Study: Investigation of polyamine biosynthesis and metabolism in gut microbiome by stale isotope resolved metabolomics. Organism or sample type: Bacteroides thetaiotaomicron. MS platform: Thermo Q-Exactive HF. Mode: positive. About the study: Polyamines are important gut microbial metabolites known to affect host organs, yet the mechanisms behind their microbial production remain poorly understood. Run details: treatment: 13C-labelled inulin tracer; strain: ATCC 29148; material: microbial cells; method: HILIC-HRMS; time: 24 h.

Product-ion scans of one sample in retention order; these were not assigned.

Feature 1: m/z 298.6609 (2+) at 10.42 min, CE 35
60.128 / 5; 62.581 / 6; 70.066 / 61; 70.356 / 5; 73.383 / 5; 84.081 / 12; 86.061 / 5; 110.072 / 5; 112.087 / 11; 127.087 / 11; 132.066 / 6; 136.062 / 100; 137.066 / 6; 155.082 / 10; 190.624 / 16; 205.510 / 10; 205.735 / 5; 208.027 / 6; 212.005 / 7; 219.135 / 17; 233.133 / 14; 270.151 / 7; 304.861 / 9; 304.881 / 10; 311.183 / 11; 340.209 / 9; 368.204 / 13; 462.700 / 5

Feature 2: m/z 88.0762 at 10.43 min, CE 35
70.066 / 4; 72.045 / 1; 88.076 / 100

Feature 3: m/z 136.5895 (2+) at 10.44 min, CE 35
60.056 / 11; 65.172 / 2; 67.872 / 2; 70.066 / 100; 70.650 / 2; 70.699 / 2; 71.069 / 5; 72.082 / 1; 73.677 / 2; 76.750 / 2; 78.968 / 3; 80.122 / 2; 80.894 / 2; 91.055 / 5; 98.061 / 2; 112.087 / 4; 116.071 / 19; 119.050 / 3; 119.616 / 2; 130.098 / 9; 130.634 / 2; 144.066 / 2; 158.092 / 7; 175.119 / 35; 176.123 / 3; 184.979 / 2; 202.845 / 7; 231.808 / 2

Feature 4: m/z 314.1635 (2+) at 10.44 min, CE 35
60.400 / 7; 70.066 / 100; 84.081 / 36; 84.084 / 8; 86.061 / 14; 110.072 / 17; 112.087 / 9; 115.087 / 8; 127.087 / 100; 128.090 / 8; 129.102 / 32; 130.086 / 9; 140.525 / 7; 141.066 / 8; 143.082 / 13; 152.057 / 15; 155.082 / 29; 156.077 / 11; 158.092 / 8; 171.077 / 18; 175.119 / 15; 198.519 / 7; 212.095 / 36; 240.134 / 9; 242.114 / 8; 276.251 / 6; 473.248 / 39; 474.230 / 29

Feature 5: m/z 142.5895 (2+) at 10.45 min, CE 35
50.047 / 6; 58.816 / 5; 62.666 / 6; 62.824 / 6; 65.214 / 6; 65.374 / 5; 70.623 / 6; 73.636 / 6; 75.862 / 5; 76.783 / 8; 80.188 / 6; 83.043 / 15; 83.760 / 5; 84.081 / 43; 90.151 / 5; 94.928 / 6; 96.081 / 5; 96.141 / 5; 110.072 / 100; 114.092 / 7; 130.086 / 7; 133.779 / 6; 135.482 / 5; 140.597 / 5; 155.093 / 7; 202.818 / 20; 222.060 / 5; 227.475 / 5

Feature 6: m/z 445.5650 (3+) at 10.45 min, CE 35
102.055 / 14; 104.071 / 18; 127.087 / 92; 129.102 / 61; 143.081 / 17; 152.057 / 21; 155.082 / 59; 171.077 / 29; 175.120 / 23; 187.071 / 13; 199.071 / 15; 212.095 / 100; 217.083 / 16; 244.166 / 25; 301.187 / 22; 314.109 / 24; 320.176 / 14; 329.194 / 18; 330.196 / 18; 359.029 / 18; 426.557 / 20; 426.893 / 19; 555.290 / 21; 555.792 / 15; 590.806 / 60; 591.310 / 73; 591.810 / 18; 639.346 / 17

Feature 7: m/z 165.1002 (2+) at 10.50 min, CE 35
60.056 / 9; 70.066 / 84; 71.069 / 4; 76.604 / 2; 78.968 / 3; 95.061 / 2; 112.087 / 4; 115.087 / 3; 116.071 / 11; 120.081 / 19; 127.087 / 7; 130.097 / 4; 136.590 / 44; 137.091 / 8; 140.082 / 3; 144.065 / 3; 157.108 / 2; 158.092 / 11; 165.102 / 2; 175.119 / 100; 176.123 / 6; 185.103 / 2; 212.139 / 2; 232.140 / 3; 254.161 / 2; 255.145 / 5; 272.171 / 17; 273.175 / 3

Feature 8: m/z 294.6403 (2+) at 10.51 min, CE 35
70.066 / 27; 84.081 / 16; 86.061 / 100; 101.071 / 53; 112.087 / 9; 116.071 / 15; 129.066 / 20; 129.103 / 13; 132.066 / 12; 143.082 / 11; 143.118 / 8; 158.092 / 18; 171.076 / 10; 175.119 / 55; 197.104 / 8; 202.481 / 8; 202.493 / 12; 204.033 / 8; 230.139 / 9; 230.611 / 96; 231.113 / 16; 276.144 / 10; 290.146 / 27; 304.866 / 17; 330.141 / 10; 347.167 / 56; 348.171 / 10; 460.215 / 23

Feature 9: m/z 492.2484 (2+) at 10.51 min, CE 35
70.066 / 29; 84.081 / 100; 85.085 / 4; 101.108 / 5; 102.055 / 4; 112.087 / 5; 115.087 / 5; 127.087 / 8; 129.102 / 38; 141.102 / 4; 155.081 / 8; 156.077 / 4; 169.097 / 5; 175.119 / 11; 186.123 / 4; 187.071 / 5; 202.905 / 7; 241.117 / 4; 255.145 / 8; 258.145 / 6; 304.867 / 9; 312.167 / 5; 329.193 / 14; 458.236 / 4; 483.737 / 6; 492.249 / 46; 669.333 / 9; 855.393 / 9

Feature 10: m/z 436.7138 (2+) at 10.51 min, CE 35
64.943 / 7; 70.066 / 100; 84.081 / 43; 86.061 / 12; 100.076 / 11; 115.087 / 10; 127.087 / 15; 129.102 / 36; 130.050 / 7; 147.113 / 13; 149.023 / 13; 155.081 / 12; 175.119 / 10; 208.849 / 6; 226.155 / 10; 244.166 / 23; 301.187 / 8; 312.130 / 6; 329.157 / 14; 350.690 / 12; 353.182 / 11; 372.223 / 20; 429.220 / 9; 436.714 / 60; 501.203 / 24; 502.209 / 7; 572.242 / 11; 629.264 / 13

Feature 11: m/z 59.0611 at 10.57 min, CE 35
58.066 / 1; 59.061 / 100

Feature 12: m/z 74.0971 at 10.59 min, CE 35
54.793 / 2; 56.050 / 13; 57.034 / 3; 60.245 / 2; 60.296 / 2; 60.333 / 2; 62.526 / 2; 62.626 / 3; 65.038 / 3; 65.061 / 2; 67.559 / 2; 67.613 / 3; 67.646 / 2; 67.714 / 2; 67.779 / 2; 74.097 / 100

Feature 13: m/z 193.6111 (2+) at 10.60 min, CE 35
70.066 / 100; 71.069 / 4; 72.081 / 62; 112.087 / 12; 113.587 / 15; 115.087 / 6; 123.011 / 39; 127.087 / 19; 127.584 / 4; 135.044 / 11; 140.082 / 4; 147.080 / 9; 148.039 / 9; 165.100 / 73; 165.602 / 12; 172.108 / 6; 173.092 / 10; 175.119 / 4; 177.139 / 5; 185.104 / 8; 195.113 / 6; 215.114 / 24; 232.140 / 72; 233.143 / 6; 254.161 / 11; 312.167 / 5; 329.193 / 30; 330.196 / 7

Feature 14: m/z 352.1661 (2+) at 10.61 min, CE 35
67.297 / 7; 70.066 / 29; 72.082 / 11; 80.823 / 7; 84.045 / 46; 84.081 / 45; 86.061 / 45; 86.097 / 6; 102.055 / 18; 129.102 / 100; 130.050 / 15; 130.086 / 10; 143.082 / 14; 148.061 / 14; 155.081 / 60; 171.076 / 31; 173.092 / 10; 175.119 / 8; 183.077 / 15; 186.123 / 34; 187.072 / 8; 205.082 / 20; 300.119 / 11; 304.872 / 10; 318.130 / 86; 319.133 / 7; 503.245 / 18; 599.392 / 7

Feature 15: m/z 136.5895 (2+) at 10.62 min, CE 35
52.219 / 5; 58.186 / 5; 60.056 / 15; 60.310 / 4; 64.046 / 4; 65.064 / 4; 66.784 / 4; 70.066 / 100; 73.638 / 4; 74.406 / 4; 78.968 / 5; 91.055 / 20; 92.524 / 4; 116.071 / 15; 117.529 / 4; 119.049 / 7; 130.098 / 6; 158.092 / 7; 175.119 / 25; 268.911 / 4

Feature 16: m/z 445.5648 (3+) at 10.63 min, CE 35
102.056 / 13; 110.072 / 13; 127.087 / 100; 129.102 / 52; 152.057 / 65; 155.082 / 57; 159.076 / 17; 171.076 / 22; 194.067 / 16; 203.848 / 24; 212.095 / 77; 226.154 / 12; 244.165 / 29; 245.113 / 15; 296.099 / 14; 301.187 / 29; 304.875 / 24; 314.109 / 80; 329.193 / 23; 330.195 / 18; 359.029 / 14; 426.557 / 23; 555.288 / 22; 555.789 / 17; 590.806 / 71; 591.310 / 46; 639.345 / 13; 712.338 / 14

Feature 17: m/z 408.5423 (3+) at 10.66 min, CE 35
110.072 / 16; 127.087 / 100; 129.102 / 48; 141.102 / 14; 155.081 / 59; 156.077 / 20; 158.092 / 25; 169.097 / 17; 175.119 / 87; 185.092 / 26; 186.124 / 13; 187.108 / 18; 224.103 / 15; 226.118 / 19; 232.140 / 59; 246.156 / 60; 270.156 / 15; 288.167 / 54; 300.167 / 28; 304.875 / 14; 313.139 / 16; 316.156 / 18; 347.167 / 34; 372.188 / 55; 390.198 / 33; 471.244 / 18; 499.753 / 20; 700.372 / 15

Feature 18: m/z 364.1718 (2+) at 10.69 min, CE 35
70.029 / 11; 70.066 / 100; 72.081 / 34; 84.081 / 20; 86.061 / 10; 110.071 / 6; 127.087 / 13; 129.102 / 26; 130.086 / 8; 147.113 / 15; 169.097 / 47; 170.100 / 8; 171.076 / 10; 189.087 / 7; 197.103 / 7; 222.160 / 7; 229.118 / 13; 240.170 / 18; 250.117 / 7; 274.158 / 6; 292.133 / 15; 298.644 / 8; 329.157 / 14; 346.179 / 32; 347.182 / 12; 384.198 / 7; 499.227 / 30; 499.262 / 7

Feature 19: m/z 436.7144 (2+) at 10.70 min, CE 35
70.066 / 100; 84.081 / 42; 86.061 / 13; 86.097 / 6; 100.076 / 6; 112.087 / 9; 127.087 / 10; 129.102 / 41; 130.086 / 9; 147.113 / 16; 149.023 / 8; 155.082 / 9; 171.076 / 7; 187.072 / 7; 226.155 / 9; 244.166 / 24; 301.187 / 11; 312.130 / 10; 329.157 / 16; 350.690 / 22; 351.192 / 7; 353.182 / 8; 372.224 / 21; 429.221 / 11; 436.714 / 63; 501.204 / 30; 601.268 / 7; 629.264 / 18

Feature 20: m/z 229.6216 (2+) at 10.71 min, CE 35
70.066 / 100; 80.059 / 15; 84.045 / 52; 86.061 / 30; 96.045 / 27; 105.070 / 16; 112.087 / 30; 114.067 / 30; 116.071 / 27; 121.065 / 39; 127.087 / 25; 130.050 / 45; 136.590 / 68; 158.092 / 20; 165.101 / 25; 175.119 / 92; 185.055 / 16; 187.072 / 17; 195.077 / 14; 198.106 / 26; 199.123 / 23; 204.958 / 24; 215.114 / 14; 221.108 / 34; 255.145 / 17; 272.171 / 66; 304.876 / 29; 329.194 / 25

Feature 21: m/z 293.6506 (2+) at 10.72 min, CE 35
65.140 / 7; 68.050 / 8; 70.066 / 15; 84.081 / 15; 86.061 / 62; 101.071 / 11; 110.071 / 8; 114.055 / 8; 115.087 / 8; 129.103 / 11; 132.066 / 100; 143.081 / 7; 160.060 / 11; 171.076 / 15; 175.119 / 13; 188.103 / 14; 197.103 / 27; 204.033 / 24; 204.186 / 10; 230.138 / 7; 230.611 / 18; 276.144 / 13; 304.860 / 7; 304.879 / 6; 347.167 / 8; 384.198 / 7; 427.241 / 35; 455.235 / 19

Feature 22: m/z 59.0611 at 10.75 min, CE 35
58.066 / 1; 59.029 / 1; 59.035 / 1; 59.061 / 100; 59.088 / 1

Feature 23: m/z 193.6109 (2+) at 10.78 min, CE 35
70.066 / 64; 71.074 / 6; 72.081 / 100; 84.081 / 3; 112.087 / 8; 113.587 / 9; 123.011 / 51; 127.087 / 11; 135.044 / 15; 147.080 / 10; 148.039 / 14; 165.100 / 56; 165.602 / 6; 172.108 / 4; 173.092 / 6; 176.961 / 41; 177.139 / 21; 185.103 / 3; 195.113 / 3; 206.062 / 4; 215.114 / 12; 232.140 / 43; 233.144 / 4; 254.161 / 6; 304.873 / 4; 312.167 / 4; 329.193 / 20; 330.195 / 3

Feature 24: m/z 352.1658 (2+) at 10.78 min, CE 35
56.034 / 9; 67.746 / 9; 70.066 / 45; 72.081 / 18; 84.045 / 54; 84.081 / 41; 86.061 / 69; 102.055 / 32; 128.071 / 16; 129.102 / 100; 130.050 / 25; 141.102 / 8; 143.082 / 24; 148.061 / 24; 155.081 / 62; 171.076 / 31; 173.093 / 9; 183.077 / 21; 186.124 / 43; 205.082 / 21; 225.088 / 9; 225.124 / 12; 268.129 / 12; 274.128 / 9; 300.119 / 19; 318.130 / 99; 382.496 / 8; 503.247 / 20

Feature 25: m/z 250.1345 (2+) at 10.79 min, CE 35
65.027 / 8; 70.066 / 100; 71.069 / 8; 73.277 / 8; 84.081 / 27; 86.061 / 24; 97.029 / 21; 102.125 / 8; 110.071 / 14; 116.071 / 10; 118.050 / 9; 127.087 / 87; 128.090 / 9; 129.102 / 9; 130.086 / 11; 136.062 / 12; 155.082 / 16; 158.092 / 16; 168.367 / 8; 171.076 / 11; 175.119 / 54; 204.087 / 14; 232.081 / 8; 232.141 / 9; 304.872 / 21; 328.162 / 17; 345.188 / 88; 346.191 / 15

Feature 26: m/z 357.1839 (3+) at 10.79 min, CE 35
84.045 / 21; 84.081 / 42; 101.072 / 26; 110.072 / 16; 116.071 / 16; 127.087 / 51; 129.066 / 19; 129.102 / 83; 141.066 / 17; 155.082 / 42; 159.077 / 20; 175.119 / 24; 186.124 / 30; 232.141 / 100; 242.114 / 24; 314.498 / 44; 322.319 / 21; 329.193 / 18; 338.342 / 37; 339.345 / 56; 347.167 / 57; 350.691 / 21; 379.201 / 25; 422.717 / 63; 423.219 / 28; 532.284 / 38; 603.322 / 17; 628.306 / 31

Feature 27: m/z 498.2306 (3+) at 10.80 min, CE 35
110.072 / 45; 122.072 / 12; 127.087 / 11; 129.066 / 23; 129.102 / 87; 155.082 / 12; 159.077 / 14; 171.076 / 17; 172.108 / 11; 186.124 / 33; 187.071 / 11; 195.088 / 12; 212.095 / 12; 286.150 / 12; 294.155 / 15; 299.171 / 15; 310.114 / 16; 311.184 / 11; 318.129 / 20; 531.250 / 12; 618.291 / 19; 618.791 / 11; 628.305 / 100; 629.308 / 21; 711.322 / 12; 711.823 / 22; 926.471 / 46; 927.474 / 23

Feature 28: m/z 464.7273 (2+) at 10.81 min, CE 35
70.066 / 42; 84.045 / 11; 84.081 / 15; 86.061 / 54; 86.097 / 8; 102.055 / 16; 124.040 / 8; 127.087 / 12; 129.102 / 31; 141.066 / 33; 143.082 / 13; 155.082 / 10; 159.077 / 43; 171.076 / 18; 175.119 / 13; 186.124 / 7; 187.071 / 17; 225.043 / 8; 226.119 / 8; 272.171 / 7; 286.103 / 12; 304.872 / 11; 329.193 / 24; 371.696 / 100; 372.197 / 35; 457.288 / 26; 629.337 / 10; 742.383 / 18

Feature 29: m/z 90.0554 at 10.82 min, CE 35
72.045 / 83; 72.081 / 100

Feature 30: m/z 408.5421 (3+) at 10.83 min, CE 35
86.061 / 26; 102.055 / 19; 110.072 / 39; 112.087 / 20; 114.103 / 19; 127.087 / 100; 129.102 / 74; 148.060 / 20; 155.081 / 71; 156.077 / 50; 175.119 / 55; 185.092 / 83; 187.107 / 25; 205.081 / 23; 229.130 / 29; 232.140 / 67; 246.156 / 69; 288.166 / 60; 300.167 / 36; 304.868 / 26; 313.139 / 39; 337.172 / 20; 347.168 / 35; 350.690 / 24; 372.187 / 38; 390.198 / 19; 476.714 / 26; 499.757 / 25

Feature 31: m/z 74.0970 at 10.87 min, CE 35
54.436 / 3; 56.050 / 5; 62.631 / 3; 62.791 / 3; 62.813 / 4; 62.832 / 2; 65.107 / 3; 65.146 / 4; 65.259 / 4; 65.304 / 3; 66.226 / 3; 70.586 / 3; 70.680 / 3; 70.719 / 3; 74.097 / 100

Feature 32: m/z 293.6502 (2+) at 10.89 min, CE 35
70.066 / 8; 84.045 / 5; 84.081 / 6; 86.061 / 31; 110.072 / 6; 114.055 / 14; 132.066 / 100; 133.069 / 5; 156.077 / 7; 158.027 / 7; 160.061 / 78; 171.076 / 8; 172.108 / 5; 188.103 / 12; 197.103 / 24; 202.880 / 10; 204.033 / 71; 214.130 / 8; 230.139 / 6; 248.059 / 9; 258.133 / 4; 276.145 / 10; 304.859 / 6; 304.880 / 9; 384.199 / 7; 427.241 / 20; 428.242 / 5; 455.236 / 8

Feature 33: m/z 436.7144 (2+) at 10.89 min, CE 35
70.066 / 100; 84.081 / 39; 86.061 / 16; 100.076 / 13; 102.055 / 10; 115.087 / 11; 127.087 / 18; 129.102 / 40; 147.113 / 10; 155.082 / 11; 163.884 / 7; 175.119 / 11; 204.953 / 7; 204.962 / 7; 244.166 / 21; 256.082 / 8; 301.188 / 11; 304.877 / 16; 329.158 / 21; 350.691 / 22; 351.191 / 10; 372.225 / 16; 429.220 / 7; 436.715 / 66; 501.204 / 33; 502.209 / 8; 601.265 / 7; 629.263 / 21

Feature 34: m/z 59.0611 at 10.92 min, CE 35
59.035 / 1; 59.061 / 100; 59.086 / 1

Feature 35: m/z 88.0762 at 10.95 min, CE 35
67.895 / 1; 70.066 / 5; 72.045 / 2; 88.076 / 100

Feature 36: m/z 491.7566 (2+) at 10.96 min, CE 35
70.066 / 40; 70.464 / 5; 72.081 / 6; 73.431 / 5; 81.892 / 6; 84.081 / 100; 86.061 / 8; 101.071 / 6; 101.107 / 5; 102.056 / 7; 110.072 / 5; 115.087 / 10; 127.087 / 8; 129.102 / 50; 155.081 / 7; 168.113 / 6; 171.076 / 7; 175.119 / 12; 186.124 / 8; 226.119 / 8; 255.146 / 6; 312.167 / 7; 329.194 / 5; 483.244 / 8; 491.756 / 39; 668.349 / 8; 854.413 / 11; 855.408 / 7

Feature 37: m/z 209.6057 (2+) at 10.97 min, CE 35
65.003 / 22; 65.114 / 20; 69.084 / 19; 70.029 / 40; 70.066 / 57; 76.617 / 24; 84.045 / 51; 102.056 / 28; 111.021 / 25; 127.211 / 20; 141.066 / 29; 158.093 / 25; 159.076 / 21; 164.071 / 100; 172.091 / 29; 175.118 / 27; 181.097 / 60; 192.088 / 52; 203.554 / 45; 203.565 / 32; 215.114 / 41; 232.141 / 92; 268.141 / 40; 303.177 / 54; 304.868 / 72; 314.730 / 19; 343.172 / 43; 361.182 / 53

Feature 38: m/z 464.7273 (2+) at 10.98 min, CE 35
70.066 / 15; 84.045 / 8; 84.081 / 10; 86.061 / 53; 102.055 / 17; 124.039 / 8; 129.102 / 21; 141.066 / 34; 143.081 / 16; 159.076 / 36; 171.076 / 15; 175.119 / 12; 187.071 / 19; 189.087 / 6; 255.145 / 6; 286.103 / 10; 312.168 / 6; 315.172 / 6; 329.193 / 22; 371.696 / 100; 372.197 / 35; 372.697 / 5; 457.288 / 40; 458.292 / 8; 572.315 / 9; 629.335 / 14; 742.384 / 16; 743.384 / 6

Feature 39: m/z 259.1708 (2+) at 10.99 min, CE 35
69.034 / 8; 70.066 / 9; 84.045 / 10; 84.081 / 100; 85.085 / 6; 86.061 / 4; 86.097 / 9; 105.070 / 9; 112.076 / 5; 121.065 / 6; 129.018 / 11; 129.102 / 34; 130.087 / 17; 147.113 / 14; 175.119 / 7; 178.958 / 5; 195.113 / 10; 199.071 / 9; 203.034 / 6; 203.045 / 6; 215.139 / 5; 223.107 / 13; 240.134 / 4; 241.118 / 22; 250.657 / 12; 276.155 / 7; 304.876 / 12; 389.239 / 7

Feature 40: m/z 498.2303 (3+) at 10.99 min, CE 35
110.072 / 55; 127.087 / 8; 129.066 / 13; 129.102 / 91; 150.066 / 10; 155.082 / 14; 159.077 / 16; 171.076 / 10; 186.124 / 45; 187.072 / 13; 195.088 / 10; 204.454 / 19; 269.161 / 12; 294.156 / 9; 304.878 / 12; 310.114 / 11; 318.130 / 13; 393.151 / 9; 531.251 / 12; 618.292 / 18; 618.792 / 12; 628.304 / 100; 629.306 / 28; 682.814 / 11; 711.323 / 18; 711.822 / 16; 926.469 / 42; 927.472 / 17

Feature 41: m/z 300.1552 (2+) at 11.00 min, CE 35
60.379 / 5; 65.189 / 8; 67.823 / 7; 70.066 / 100; 70.583 / 5; 70.620 / 9; 76.676 / 5; 84.045 / 5; 84.081 / 23; 89.060 / 10; 102.055 / 7; 110.071 / 8; 112.087 / 8; 114.103 / 8; 127.087 / 8; 129.102 / 43; 130.050 / 6; 133.086 / 5; 162.076 / 5; 175.119 / 5; 180.102 / 11; 202.978 / 13; 208.226 / 4; 226.155 / 10; 240.134 / 6; 304.879 / 18; 329.193 / 5; 502.251 / 8

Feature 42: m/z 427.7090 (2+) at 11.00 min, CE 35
70.066 / 100; 76.494 / 8; 84.045 / 13; 84.081 / 39; 86.061 / 22; 90.056 / 13; 102.055 / 11; 115.087 / 9; 116.071 / 8; 127.087 / 21; 129.102 / 36; 136.062 / 54; 147.113 / 9; 155.045 / 13; 155.081 / 8; 197.092 / 9; 225.087 / 8; 226.156 / 11; 230.102 / 10; 244.166 / 16; 248.113 / 63; 304.874 / 12; 329.193 / 15; 410.166 / 19; 427.710 / 69; 483.194 / 29; 611.253 / 17; 690.987 / 8

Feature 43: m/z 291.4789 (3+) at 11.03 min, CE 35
70.029 / 18; 70.066 / 86; 72.081 / 43; 83.466 / 19; 84.081 / 95; 86.060 / 24; 87.327 / 18; 116.071 / 26; 129.102 / 100; 130.086 / 51; 147.113 / 52; 148.060 / 20; 155.045 / 18; 169.097 / 33; 175.119 / 36; 205.664 / 22; 205.674 / 21; 209.330 / 16; 220.111 / 18; 226.071 / 20; 242.209 / 17; 244.166 / 27; 274.158 / 41; 301.188 / 36; 304.875 / 42; 329.158 / 31; 422.469 / 16; 644.542 / 17

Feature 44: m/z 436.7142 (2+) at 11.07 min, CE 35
70.066 / 100; 84.081 / 32; 100.076 / 6; 102.055 / 6; 112.087 / 7; 115.087 / 7; 127.087 / 13; 129.102 / 29; 147.113 / 14; 155.081 / 7; 226.155 / 12; 244.165 / 30; 257.172 / 6; 301.187 / 13; 304.877 / 6; 312.130 / 9; 329.156 / 23; 350.690 / 28; 351.192 / 12; 372.224 / 25; 373.227 / 7; 428.203 / 8; 429.220 / 9; 436.714 / 68; 457.214 / 8; 501.204 / 34; 502.207 / 8; 629.263 / 17

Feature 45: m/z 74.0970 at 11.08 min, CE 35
56.050 / 8; 57.034 / 4; 58.236 / 3; 62.640 / 2; 65.114 / 3; 70.667 / 3; 74.097 / 100

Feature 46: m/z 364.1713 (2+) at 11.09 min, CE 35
65.206 / 8; 67.820 / 8; 70.029 / 15; 70.066 / 100; 72.081 / 21; 73.615 / 8; 83.838 / 7; 84.045 / 9; 84.081 / 26; 86.061 / 13; 88.040 / 6; 115.087 / 10; 127.086 / 7; 129.102 / 31; 130.050 / 8; 159.610 / 6; 169.097 / 19; 171.077 / 8; 175.119 / 13; 207.823 / 10; 229.119 / 9; 304.878 / 10; 329.156 / 8; 329.192 / 7; 346.179 / 8; 347.184 / 8; 384.200 / 7; 499.225 / 32

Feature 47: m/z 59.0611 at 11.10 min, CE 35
58.066 / 1; 59.061 / 100

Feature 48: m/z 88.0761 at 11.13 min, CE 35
54.069 / 1; 61.050 / 1; 70.066 / 4; 72.045 / 2; 88.076 / 100

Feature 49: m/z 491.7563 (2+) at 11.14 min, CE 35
70.066 / 24; 84.081 / 100; 85.085 / 4; 101.108 / 6; 102.055 / 4; 115.087 / 9; 127.087 / 6; 129.102 / 38; 141.102 / 4; 155.081 / 5; 169.097 / 5; 175.119 / 7; 186.124 / 5; 212.139 / 4; 226.119 / 7; 255.145 / 9; 272.172 / 4; 312.166 / 5; 329.193 / 5; 483.243 / 15; 483.744 / 5; 491.757 / 53; 611.323 / 4; 668.347 / 13; 669.349 / 4; 797.388 / 4; 854.409 / 16; 855.415 / 8

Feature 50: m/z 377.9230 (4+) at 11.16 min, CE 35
110.072 / 65; 129.018 / 27; 129.102 / 100; 141.066 / 38; 146.027 / 26; 159.077 / 44; 167.093 / 16; 175.119 / 31; 185.081 / 38; 203.048 / 18; 213.088 / 22; 213.099 / 18; 217.064 / 19; 220.059 / 18; 253.437 / 17; 266.568 / 19; 322.654 / 30; 329.194 / 36; 360.176 / 18; 363.375 / 17; 393.149 / 17; 626.291 / 35; 644.299 / 56; 667.973 / 18; 680.181 / 18; 942.462 / 39; 1262.314 / 20; 1400.076 / 17

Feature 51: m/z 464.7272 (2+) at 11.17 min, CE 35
70.066 / 11; 84.045 / 7; 84.081 / 9; 86.061 / 53; 102.055 / 14; 124.039 / 8; 129.102 / 21; 141.066 / 33; 143.081 / 16; 159.076 / 40; 171.076 / 13; 175.119 / 9; 187.071 / 18; 189.087 / 7; 226.118 / 7; 286.103 / 12; 286.661 / 6; 312.166 / 6; 329.193 / 18; 371.695 / 100; 372.197 / 39; 457.288 / 38; 458.292 / 8; 464.726 / 5; 572.314 / 12; 629.335 / 14; 742.383 / 15; 743.385 / 7
